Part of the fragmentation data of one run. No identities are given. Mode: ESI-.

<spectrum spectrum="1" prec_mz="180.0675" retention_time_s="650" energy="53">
<peak_mz>91.9892 91.9956 163.0416 119.0514 180.0677 145.9837 96.9300</peak_mz>
<int>100 45 36 36 32 29 25</int>
</spectrum>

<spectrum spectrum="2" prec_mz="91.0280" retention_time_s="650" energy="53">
<peak_mz>77.7638 75.1225</peak_mz>
<int>100 93</int>
</spectrum>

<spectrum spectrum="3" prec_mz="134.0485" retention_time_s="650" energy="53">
<peak_mz>134.0486 107.0376 119.5688 73.6723 81.7113 67.5095 50.7752</peak_mz>
<int>100 36 26 21 20 19 17</int>
</spectrum>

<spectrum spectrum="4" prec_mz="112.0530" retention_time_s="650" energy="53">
<peak_mz>91.9927 112.0529 51.1397 56.1361 51.1799 51.4656</peak_mz>
<int>100 71 20 20 19 19</int>
</spectrum>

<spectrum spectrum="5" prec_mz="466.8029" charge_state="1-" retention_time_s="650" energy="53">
<peak_mz>91.9882 91.9944 242.2959 93.9609</peak_mz>
<int>100 91 38 32</int>
</spectrum>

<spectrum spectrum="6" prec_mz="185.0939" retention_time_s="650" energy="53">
<peak_mz>80.2513 63.8480 185.0943 56.0763 98.6166 78.5499 78.7729 60.1270 56.7626 62.0973</peak_mz>
<int>100 82 81 76 76 70 64 63 62 57</int>
</spectrum>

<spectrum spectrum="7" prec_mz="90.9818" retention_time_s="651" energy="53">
<peak_mz>50.8737 61.8960 59.6784 75.8147 56.1537</peak_mz>
<int>100 96 95 90 90</int>
</spectrum>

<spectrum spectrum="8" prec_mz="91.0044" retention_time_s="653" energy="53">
<peak_mz>82.7746 87.7313 57.3127 87.2960 56.0847 51.6379 52.5369</peak_mz>
<int>100 98 96 93 85 84 73</int>
</spectrum>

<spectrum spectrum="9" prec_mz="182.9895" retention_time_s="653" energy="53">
<peak_mz>68.9959 112.9870</peak_mz>
<int>100 22</int>
</spectrum>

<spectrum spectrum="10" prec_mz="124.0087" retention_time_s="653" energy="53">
<peak_mz>79.9578 124.0088</peak_mz>
<int>100 37</int>
</spectrum>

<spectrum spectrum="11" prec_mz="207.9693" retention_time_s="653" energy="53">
<peak_mz>79.9578 124.0087 106.9820</peak_mz>
<int>100 36 1</int>
</spectrum>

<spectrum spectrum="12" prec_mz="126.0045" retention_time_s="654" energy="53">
<peak_mz>81.9536 126.0045 81.9613 91.9902 101.9324</peak_mz>
<int>100 33 15 5 2</int>
</spectrum>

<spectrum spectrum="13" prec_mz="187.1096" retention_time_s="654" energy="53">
<peak_mz>187.1098 84.9311 92.9048 152.0836</peak_mz>
<int>100 48 46 46</int>
</spectrum>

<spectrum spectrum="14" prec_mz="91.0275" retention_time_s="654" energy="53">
<peak_mz>86.6794 80.2907 58.8265</peak_mz>
<int>100 89 82</int>
</spectrum>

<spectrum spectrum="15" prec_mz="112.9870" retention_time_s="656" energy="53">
<peak_mz>68.9958 112.9871 89.3531 54.8778</peak_mz>
<int>100 6 4 3</int>
</spectrum>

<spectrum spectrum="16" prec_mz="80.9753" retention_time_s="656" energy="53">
<peak_mz>74.4970 52.0548</peak_mz>
<int>100 73</int>
</spectrum>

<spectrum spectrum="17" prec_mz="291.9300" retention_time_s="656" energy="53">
<peak_mz>79.9579 124.0088 207.9703 106.9820</peak_mz>
<int>100 42 2 2</int>
</spectrum>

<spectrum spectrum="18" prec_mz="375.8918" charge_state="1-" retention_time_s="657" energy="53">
<peak_mz>79.9577 124.0088 207.9697 64.9701 106.9822</peak_mz>
<int>100 43 2 2 1</int>
</spectrum>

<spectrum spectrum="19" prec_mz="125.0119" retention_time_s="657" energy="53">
<peak_mz>79.9578 80.9573 125.0134 80.9620 91.9910</peak_mz>
<int>100 28 25 4 1</int>
</spectrum>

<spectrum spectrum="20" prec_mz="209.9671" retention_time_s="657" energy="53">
<peak_mz>79.9578 81.9537 124.0089 126.0047 81.9623 91.9921 126.0129 125.8290 136.9977 170.0470</peak_mz>
<int>100 53 31 17 7 3 2 1 1 1</int>
</spectrum>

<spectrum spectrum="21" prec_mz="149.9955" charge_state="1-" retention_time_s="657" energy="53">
<peak_mz>91.9930 116.4212 96.1385 73.3871 73.9742 110.4094 66.5968</peak_mz>
<int>100 86 78 78 77 73 66</int>
</spectrum>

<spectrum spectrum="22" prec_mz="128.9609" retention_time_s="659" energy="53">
<peak_mz>109.9234 97.5944 54.8181 96.3283 111.4157 53.2107 53.6843</peak_mz>
<int>100 97 95 95 92 82 80</int>
</spectrum>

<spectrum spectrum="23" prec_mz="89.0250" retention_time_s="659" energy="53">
<peak_mz>89.0251 87.0092 68.3189 53.8300 50.3729</peak_mz>
<int>100 3 2 2 2</int>
</spectrum>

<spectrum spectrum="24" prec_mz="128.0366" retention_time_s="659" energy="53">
<peak_mz>128.0368 83.9577 91.9909 83.9532</peak_mz>
<int>100 17 9 9</int>
</spectrum>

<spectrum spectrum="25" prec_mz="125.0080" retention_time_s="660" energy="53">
<peak_mz>79.9578 80.9573 80.9620</peak_mz>
<int>100 28 4</int>
</spectrum>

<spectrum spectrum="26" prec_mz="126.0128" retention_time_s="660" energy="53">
<peak_mz>81.9537 81.9613 126.0131</peak_mz>
<int>100 14 5</int>
</spectrum>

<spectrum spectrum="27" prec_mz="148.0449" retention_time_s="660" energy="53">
<peak_mz>91.9886 91.9938 142.3145 85.4645 55.3129 104.3889 77.8850 63.3700 51.3045 52.1204</peak_mz>
<int>100 75 54 45 45 43 43 42 38 38</int>
</spectrum>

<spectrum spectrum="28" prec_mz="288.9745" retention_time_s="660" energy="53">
<peak_mz>79.9578 81.9536 124.0090 91.9923 126.0044 62.0536 252.7392 120.0115 51.9964</peak_mz>
<int>100 42 28 8 8 4 4 3 3</int>
</spectrum>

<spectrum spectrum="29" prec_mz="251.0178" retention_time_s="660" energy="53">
<peak_mz>79.9579 81.9538 124.0088 126.0044 81.9618 91.9919 182.9529</peak_mz>
<int>100 87 31 26 11 7 6</int>
</spectrum>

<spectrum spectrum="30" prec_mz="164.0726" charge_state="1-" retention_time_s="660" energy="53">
<peak_mz>147.0470 164.0728 149.1189 72.0095</peak_mz>
<int>100 64 55 52</int>
</spectrum>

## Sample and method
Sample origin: Mus musculus
Instrument: Thermo Q Exactive Orbitrap
This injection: material: duodenum intestinal content; treatment: intracerebroventricular leptin; time: 4 h after injection; dose: 3 µg per mouse; sample source: Intestinal content; chromatography: HILIC; Merck SeQuant ZIC-HILIC (150 x 2.1 mm, 5 µm)
Data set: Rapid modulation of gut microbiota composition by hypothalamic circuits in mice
